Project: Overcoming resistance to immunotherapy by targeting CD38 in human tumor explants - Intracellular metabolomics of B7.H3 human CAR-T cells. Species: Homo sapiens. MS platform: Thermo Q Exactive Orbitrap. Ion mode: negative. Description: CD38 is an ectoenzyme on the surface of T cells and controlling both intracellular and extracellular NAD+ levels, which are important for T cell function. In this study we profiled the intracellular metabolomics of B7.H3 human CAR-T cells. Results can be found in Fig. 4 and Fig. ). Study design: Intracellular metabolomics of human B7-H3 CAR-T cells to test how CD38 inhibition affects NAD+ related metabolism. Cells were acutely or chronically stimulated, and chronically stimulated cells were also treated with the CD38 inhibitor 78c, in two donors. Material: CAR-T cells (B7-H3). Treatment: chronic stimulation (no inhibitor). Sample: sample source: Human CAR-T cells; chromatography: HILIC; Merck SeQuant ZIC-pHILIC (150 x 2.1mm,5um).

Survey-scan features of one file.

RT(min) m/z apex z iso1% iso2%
10.25 351.102 2.6e6 1 10 -
10.25 268.030 2.3e6 - - -
10.27 186.038 2.2e6 1 5 -
10.30 364.069 3.8e6 1 16 -
10.32 94.980 1.9e7 - - -
10.32 606.074 5.1e6 1 21 5
10.32 117.019 2.6e6 1 5 -
10.32 382.080 2.0e6 1 12 -
10.40 85.029 2.3e6 - - -
10.46 129.019 4.3e7 - - -
10.46 99.009 4.5e6 1 5 -
10.48 87.009 1.6e7 1 3 1
10.52 191.019 8.9e7 1 7 1
10.52 147.030 5.8e7 1 5 1
10.52 409.043 5.2e7 1 14 3
10.52 391.032 3.7e7 1 14 3
10.52 209.030 2.1e7 1 6 -
10.52 427.053 2.1e7 1 13 4
10.52 383.046 1.6e7 1 12 4
10.52 401.057 1.5e7 1 15 4
10.52 101.024 1.3e7 - - -
10.52 408.046 1.3e7 - - -
10.52 390.036 8.9e6 - - -
10.52 419.067 6.9e6 1 15 4
10.52 165.040 5.2e6 1 6 -
10.52 426.057 5.1e6 - - -
10.52 99.009 4.6e6 - - -
10.52 130.022 2.5e6 1 15 -
10.53 111.009 8.3e6 1 6 4
10.55 87.009 1.6e7 1 3 -
10.57 85.029 3.1e6 - - -
10.57 406.031 1.9e6 - - -
10.59 94.980 2.1e7 - - -
10.59 407.027 6.9e6 1 15 -
10.59 425.037 4.2e6 1 14 -
10.59 163.025 3.2e6 1 6 -
10.59 247.030 3.1e6 - - -
10.59 207.014 3.0e6 1 7 -
10.59 294.993 2.2e6 1 8 -
10.75 94.981 1.7e7 - - -
10.75 103.004 2.1e6 - - -
10.77 105.019 9.9e6 - - -
10.79 128.035 8.8e6 1 5 -
10.79 172.025 4.2e6 1 7 -
10.79 86.025 1.9e6 - - -
10.85 96.969 4.8e6 - - -
10.85 177.004 3.2e6 1 6 -
10.88 105.019 1.8e7 1 3 1
10.88 115.003 2.1e6 1 4 -
10.90 179.056 2.2e7 1 7 1
10.90 133.014 1.5e7 1 5 2
10.90 365.053 4.7e6 1 12 -
10.92 345.057 4.9e6 1 12 4
10.94 505.988 2.3e7 1 11 3
10.94 273.072 3.9e6 1 11 -
10.94 527.955 3.8e6 1 26 17
10.94 263.475 2.5e6 2 21 -
10.94 426.022 2.1e6 - - -
11.02 245.030 2.0e6 - - -
11.04 319.030 2.2e6 1 13 -
11.06 136.033 3.7e6 - - -
11.08 75.009 2.3e6 - - -
11.10 407.027 2.4e6 1 14 -
11.10 272.040 2.1e6 1 9 -
11.12 393.011 4.6e6 1 13 -
11.18 415.036 3.2e6 1 17 -
11.18 565.048 3.1e6 1 20 -
11.21 135.030 2.6e8 1 5 1
11.21 422.026 6.7e7 - - -
11.21 207.014 5.9e7 1 7 1
11.21 437.018 4.6e6 1 12 5
11.21 351.037 2.7e6 1 13 -
11.21 456.992 1.9e6 1 15 -
11.23 423.022 2.8e8 1 14 4
11.23 94.980 2.2e7 - - -
11.23 310.988 3.8e6 - - -
11.23 228.996 2.2e6 1 11 -
11.23 239.003 1.9e6 - - -
11.35 156.030 5.1e6 1 8 -
11.41 388.965 2.8e6 1 13 -
11.43 105.019 3.0e6 1 3 -
11.45 94.980 2.0e7 - - -
11.52 94.980 1.8e7 - - -
11.58 204.999 2.4e6 1 8 -
11.60 335.006 3.0e6 1 10 3
11.64 118.998 1.0e7 1 3 1
11.66 201.004 4.5e6 1 7 2
11.66 149.009 2.8e6 1 5 -
11.70 94.980 1.8e7 1 0 -
11.78 205.035 1.9e6 1 8 -
11.84 313.004 2.1e7 1 7 2
11.84 88.988 8.2e6 - - -
11.84 165.040 8.0e6 1 5 -
11.84 390.981 6.7e6 1 14 5
11.84 312.007 5.0e6 - - -
11.84 209.030 4.7e6 1 7 -
11.92 88.988 9.7e7 1 1 -
11.92 132.995 2.1e6 1 3 -
11.93 307.011 5.1e6 1 9 3
11.93 304.995 2.0e6 1 8 -
11.95 617.153 2.1e6 1 21 12
11.97 88.988 1.4e8 1 2 1
11.97 376.894 4.9e6 1 18 8
11.97 482.961 2.6e6 1 12 -
11.99 220.939 2.6e7 1 4 4
11.99 298.916 2.2e7 - - -
11.99 148.954 6.4e6 1 2 3
11.99 282.957 5.4e6 - - -
11.99 204.979 2.3e6 1 5 -
11.99 110.970 2.2e6 - - -
11.99 299.915 2.0e6 1 28 -
12.03 210.972 1.9e7 - - -
12.03 200.965 3.5e6 1 6 -
12.03 269.942 3.0e6 - - -
12.05 94.980 2.1e7 - - -
12.05 290.946 2.8e6 - - -
12.07 288.949 3.9e7 - - -
12.07 270.938 1.2e7 - - -
12.07 287.953 9.2e6 - - -
12.07 209.976 4.6e6 - - -
12.07 289.948 4.2e6 1 20 4
12.09 366.927 8.5e6 1 17 9
12.09 348.916 3.6e6 1 16 -
12.09 198.954 2.2e6 - - -
12.09 365.930 2.1e6 - - -
12.21 96.960 4.2e6 - - -
12.25 372.971 1.1e7 1 14 5
12.25 173.009 3.2e6 1 7 -
12.25 371.974 2.8e6 - - -
12.27 129.019 2.4e6 1 6 -
12.27 293.997 2.0e6 - - -
12.29 294.993 8.2e6 1 5 3
12.29 111.008 5.6e6 1 6 -
12.31 191.019 7.9e7 1 7 1
12.38 94.980 1.8e7 - - -
12.48 321.046 2.9e6 1 12 3
12.76 94.980 1.6e7 - - -
12.76 319.030 2.9e6 1 12 3
12.82 94.980 1.6e7 - - -
12.88 94.980 1.6e7 - - -
13.06 116.983 2.7e7 1 3 1
13.41 189.004 1.7e7 1 7 1
13.53 347.026 8.2e6 1 14 3
13.53 142.998 2.2e6 1 6 -
13.57 140.983 2.2e6 1 6 -
13.73 320.062 6.1e6 1 12 3
13.74 127.003 5.9e6 1 6 1
13.74 302.051 2.2e6 1 13 2
14.04 94.980 1.6e7 - - -
14.06 173.104 1.1e7 1 7 -
14.06 154.947 2.5e6 - - -
14.12 172.958 8.1e6 - - -
14.12 183.112 5.1e6 - - -
14.14 232.924 1.9e6 - - -
14.16 94.980 1.6e7 - - -
14.71 195.905 2.6e6 - - -
14.77 194.906 1.5e7 - - -
14.77 94.980 1.5e7 - - -
14.77 272.883 6.9e6 - - -
15.05 94.980 1.5e7 - - -
15.72 94.980 1.4e7 - - -
16.18 94.980 1.4e7 - - -
16.46 94.980 2.2e7 - - -
17.04 94.981 1.3e7 - - -
17.28 94.980 1.4e7 - - -
17.44 100.985 3.0e6 - - -
17.46 94.980 1.3e7 - - -
17.60 140.978 8.7e6 - - -
17.62 80.012 5.3e6 - - -
17.73 94.980 1.1e7 - - -
17.75 122.967 6.6e7 1 1 1
17.75 295.405 2.2e6 - - -
17.77 145.983 4.3e6 - - -
17.77 162.952 2.1e6 - - -
17.77 696.773 2.1e6 - - -
17.79 206.949 2.0e7 - - -
17.79 401.870 1.1e7 1 36 -
17.79 80.012 9.5e6 - - -
17.79 336.900 3.5e6 - - -
17.79 686.279 3.0e6 - - -
17.79 164.964 2.9e6 - - -
17.79 560.316 2.8e6 - - -
17.81 188.939 7.1e7 - - -
17.81 612.797 5.5e7 - - -
17.81 506.831 4.6e7 - - -
17.81 166.957 3.1e7 - - -
17.81 559.814 2.0e7 - - -
17.81 348.387 7.4e6 2 69 -
17.81 526.827 4.7e6 1 12 -
17.81 295.906 4.4e6 - - -
17.81 246.942 3.6e6 - - -
17.81 950.689 3.5e6 1 19 -
17.81 758.756 3.3e6 - - -
17.81 613.299 3.3e6 - - -
17.81 162.966 2.1e6 - - -
17.81 845.226 2.0e6 2 60 -
17.83 100.985 5.8e7 - - -
17.83 144.975 1.3e7 - - -
17.83 314.899 9.0e6 1 6 -
17.83 484.850 4.3e6 - - -
